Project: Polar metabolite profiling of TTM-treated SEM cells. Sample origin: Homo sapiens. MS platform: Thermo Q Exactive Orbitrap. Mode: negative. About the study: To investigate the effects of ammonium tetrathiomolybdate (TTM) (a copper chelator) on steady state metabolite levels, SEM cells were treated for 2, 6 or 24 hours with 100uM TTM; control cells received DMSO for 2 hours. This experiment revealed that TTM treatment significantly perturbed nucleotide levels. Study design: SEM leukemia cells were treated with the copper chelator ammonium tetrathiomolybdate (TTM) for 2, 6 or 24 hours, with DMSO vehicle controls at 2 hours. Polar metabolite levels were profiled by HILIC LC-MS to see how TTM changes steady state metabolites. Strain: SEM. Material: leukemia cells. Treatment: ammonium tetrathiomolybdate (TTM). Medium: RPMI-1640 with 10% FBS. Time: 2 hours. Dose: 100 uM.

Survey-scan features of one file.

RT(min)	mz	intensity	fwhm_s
9.47	348.074	5.1e5	12
9.47	373.041	5.1e5	21
9.47	388.088	4.7e5	32
9.47	260.041	4.3e5	14
9.47	535.025	4.3e5	30
9.47	420.114	4.3e5	36
9.47	311.040	4.2e5	63
9.47	281.030	4.1e5	59
9.47	467.103	3.9e5	10
9.47	260.077	3.8e5	25
9.47	225.040	3.7e5	46
9.47	431.082	3.7e5	21
9.47	433.062	3.4e5	38
9.47	342.083	3.4e5	15
9.47	151.040	3.3e5	9
9.47	242.066	3.3e5	8
9.47	400.088	3.3e5	13
9.47	398.072	2.8e5	8
9.47	505.012	2.7e5	7
9.49	384.057	2.5e6	14
9.49	309.046	2.1e6	21
9.49	309.082	2.0e6	21
9.49	175.024	1.9e6	20
9.49	168.027	1.6e6	13
9.49	227.019	1.4e6	22
9.49	173.009	1.4e6	18
9.49	367.088	1.2e6	33
9.49	276.072	1.2e6	67
9.49	348.093	1.2e6	21
9.49	286.056	1.1e6	22
9.49	282.061	9.7e5	10
9.49	167.993	9.7e5	18
9.49	270.061	9.2e5	22
9.49	346.077	9.2e5	17
9.49	339.057	9.1e5	21
9.49	318.083	8.6e5	24
9.49	378.104	7.8e5	18
9.49	198.012	7.7e5	21
9.49	306.083	7.5e5	24
9.49	401.072	6.5e5	25
